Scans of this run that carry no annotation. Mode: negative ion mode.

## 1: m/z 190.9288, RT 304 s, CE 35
mz,intensity
146.890,999

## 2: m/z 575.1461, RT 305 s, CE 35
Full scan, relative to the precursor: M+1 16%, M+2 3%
mz,intensity
293.043,63
396.758,91
424.449,111
429.041,439
429.714,146
430.806,48
440.814,45
442.990,43
458.288,172
484.823,332
500.901,200
503.729,27
512.102,78
512.951,124
528.790,999
529.781,673
531.466,311
538.328,58
546.789,47
549.639,63
556.673,120
557.468,82
566.822,45

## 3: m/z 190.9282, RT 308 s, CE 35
mz,intensity
146.917,999

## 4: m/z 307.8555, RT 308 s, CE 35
mz,intensity
217.781,24
219.895,21
261.161,30
263.827,999

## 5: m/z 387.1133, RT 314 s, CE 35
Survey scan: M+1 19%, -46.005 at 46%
mz,intensity
241.906,21
341.091,999
342.787,22
368.923,33

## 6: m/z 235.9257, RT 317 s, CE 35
mz,intensity
145.897,999
191.163,25
191.906,215
217.720,27

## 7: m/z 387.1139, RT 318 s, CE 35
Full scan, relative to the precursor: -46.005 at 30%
mz,intensity
341.064,999
343.124,34

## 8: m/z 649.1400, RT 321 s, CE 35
mz,intensity
206.820,55
356.853,76
408.711,125
468.925,76
503.143,312
558.918,88
560.707,92
589.513,61
602.750,305
605.167,999
622.026,56
626.460,88
631.712,157

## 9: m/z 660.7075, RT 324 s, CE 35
mz,intensity
218.972,46
221.006,64
236.791,26
262.902,421
313.100,49
352.928,999
354.775,48
560.451,52
570.754,319
575.688,47
600.207,113
614.328,235
615.014,165
625.388,60
637.576,59
641.797,45
643.487,34
652.373,101

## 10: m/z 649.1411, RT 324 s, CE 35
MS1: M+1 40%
mz,intensity
477.132,89
558.973,192
560.967,93
574.885,332
587.040,87
587.936,33
602.928,156
605.184,999
606.720,34
625.571,70
627.910,27
630.225,66

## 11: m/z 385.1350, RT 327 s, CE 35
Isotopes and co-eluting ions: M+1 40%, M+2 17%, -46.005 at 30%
mz,intensity
236.899,32
272.939,24
295.238,41
316.994,27
339.198,999
340.964,31
366.811,36
375.351,34

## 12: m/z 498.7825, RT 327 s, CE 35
mz,intensity
190.183,41
191.003,306
262.993,101
352.985,999
355.189,39
362.889,258
364.206,30
409.024,122
411.361,26
411.978,168
423.896,69
426.512,45
430.966,40
434.176,127
452.080,115
453.169,182
453.859,89
460.803,32
470.900,52
481.693,34

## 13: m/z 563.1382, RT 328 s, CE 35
mz,intensity
269.194,999
431.275,164
443.206,52
473.259,42
517.012,20
544.882,32

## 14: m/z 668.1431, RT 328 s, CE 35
mz,intensity
325.305,38
453.864,51
573.365,33
578.384,36
583.717,67
605.260,999
620.688,30
621.584,72
623.725,58
640.909,54
642.982,163
644.696,25

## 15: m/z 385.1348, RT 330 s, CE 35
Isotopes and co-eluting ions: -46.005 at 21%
mz,intensity
267.888,31
317.250,27
339.120,999
339.749,26
366.791,84

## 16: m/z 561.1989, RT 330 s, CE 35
mz,intensity
397.087,218
426.944,191
459.069,240
470.719,522
471.850,380
492.981,125
515.133,993
515.994,800
517.178,490
523.317,999
543.782,97
552.308,364

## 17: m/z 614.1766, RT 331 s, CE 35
mz,intensity
191.030,182
272.040,158
305.855,241
341.391,159
434.334,531
443.434,280
468.112,746
468.718,242
480.930,365
482.188,299
508.659,306
523.924,551
525.951,153
542.608,999
552.872,152
567.575,535
568.531,200
569.329,184
570.148,107
599.821,460

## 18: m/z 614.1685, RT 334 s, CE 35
mz,intensity
272.070,541
306.091,88
362.384,664
414.117,357
467.991,512
506.876,308
523.650,511
525.684,999
568.393,120
570.943,340
577.757,631
591.674,90
595.941,552

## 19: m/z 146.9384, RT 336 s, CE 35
mz,intensity
102.907,999

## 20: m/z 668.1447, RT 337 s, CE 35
mz,intensity
281.247,49
353.047,50
359.019,57
360.809,38
477.466,56
506.899,83
521.759,71
531.998,41
549.798,62
578.889,110
579.880,90
583.820,47
599.662,27
602.436,155
605.295,999
606.900,24
622.112,97
623.695,121
624.707,207
633.946,49
648.016,54
650.080,135

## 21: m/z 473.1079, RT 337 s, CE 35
mz,intensity
268.099,371
269.161,999
270.257,90
278.851,32
311.159,91
326.919,97
335.340,21
338.114,42
341.080,31
353.254,21
383.880,36
387.255,53
426.849,64
427.743,21
455.020,48

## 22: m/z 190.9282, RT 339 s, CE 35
mz,intensity
146.830,999

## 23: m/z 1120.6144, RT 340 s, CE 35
mz,intensity
659.776,899
898.131,999
958.374,839
974.824,302

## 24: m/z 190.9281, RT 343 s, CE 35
mz,intensity
146.843,999

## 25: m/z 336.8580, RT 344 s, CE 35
mz,intensity
146.933,144
190.944,999
207.188,43
247.130,25
262.832,154
290.789,41
292.877,469

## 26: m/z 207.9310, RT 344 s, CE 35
mz,intensity
105.949,26
145.861,999
161.009,66
162.089,170
190.016,41

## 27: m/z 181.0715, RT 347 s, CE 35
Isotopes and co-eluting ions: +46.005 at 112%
mz,intensity
58.982,69
70.974,65
84.995,43
88.953,306
100.959,358
104.861,22
113.007,96
114.920,44
118.888,392
130.980,129
134.994,22
136.913,283
142.999,116
148.926,96
161.009,79
163.000,999

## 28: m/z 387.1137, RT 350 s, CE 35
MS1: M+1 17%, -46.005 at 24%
mz,intensity
341.157,999
368.837,52

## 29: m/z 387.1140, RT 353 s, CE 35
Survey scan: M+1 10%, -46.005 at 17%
mz,intensity
341.099,999
343.015,42
368.907,25

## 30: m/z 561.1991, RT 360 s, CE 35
mz,intensity
269.244,552
370.697,494
408.849,115
415.013,894
426.733,104
470.470,700
471.093,115
471.700,296
472.877,494
475.978,896
486.781,360
492.810,552
498.675,328
514.859,999
516.704,262
528.676,307
531.372,198
542.503,146
551.691,433

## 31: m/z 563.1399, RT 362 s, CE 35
mz,intensity
269.122,999
311.183,33
357.273,24
371.259,24
385.242,21
431.333,216
443.261,47

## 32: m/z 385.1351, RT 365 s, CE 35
mz,intensity
289.057,50
296.825,34
317.126,42
321.315,21
339.125,999
340.918,59
341.976,29
354.983,48
367.014,96

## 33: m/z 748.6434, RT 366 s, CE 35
mz,intensity
485.042,364
587.085,487
600.741,294
658.247,491
660.393,126
669.141,201
692.552,61
701.911,999
703.020,464
730.983,570

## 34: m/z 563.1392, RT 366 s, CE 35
mz,intensity
269.038,999
311.140,26
431.241,136
443.094,50
516.932,31
518.306,37
539.574,21

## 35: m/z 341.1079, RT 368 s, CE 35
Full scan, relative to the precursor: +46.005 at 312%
mz,intensity
104.922,41
113.029,75
143.182,42
179.077,220
182.961,51
191.086,29
207.204,57
208.764,26
226.878,20
250.883,52
266.841,105
295.061,386
296.849,999
297.968,123
313.058,70
322.675,242
323.972,72
339.028,21

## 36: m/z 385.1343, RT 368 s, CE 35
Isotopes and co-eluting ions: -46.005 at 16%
mz,intensity
267.034,52
339.126,999
340.863,23
342.042,35
367.027,87

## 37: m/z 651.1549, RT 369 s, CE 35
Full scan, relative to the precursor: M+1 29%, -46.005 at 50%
mz,intensity
344.043,303
489.012,156
500.372,344
506.465,265
525.794,218
534.939,286
561.984,324
562.867,234
576.984,223
578.762,659
580.586,313
605.630,811
606.280,999
607.884,249
629.169,980
633.510,481
634.412,647

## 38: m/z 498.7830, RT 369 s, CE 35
mz,intensity
146.980,38
190.904,279
265.006,49
269.301,30
307.061,30
352.924,999
369.109,52
382.296,53
383.035,133
398.930,68
408.923,165
410.428,44
431.338,33
452.962,208
455.039,21
462.414,38
475.745,28
480.812,156
490.367,106

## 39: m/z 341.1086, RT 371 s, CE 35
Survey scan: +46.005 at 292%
mz,intensity
101.111,38
112.958,44
179.022,134
192.975,36
195.055,49
213.219,33
250.943,78
294.955,327
296.893,999
298.064,87
322.899,360

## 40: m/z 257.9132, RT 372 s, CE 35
mz,intensity
211.082,123
212.035,999
212.900,66
214.078,430
221.833,29
228.767,57
229.831,28
238.912,26
239.911,964
240.974,29

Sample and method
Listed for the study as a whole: Petroselinum crispum, blank sample
MS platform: LTQ-FT (Thermo Fisher Scientific)
Sample: treatment: cultivation shelf grown; tissue: root; cultivar: Paramount; organism: Petroselinum crispum
Title: LC-MS analysis of parsley
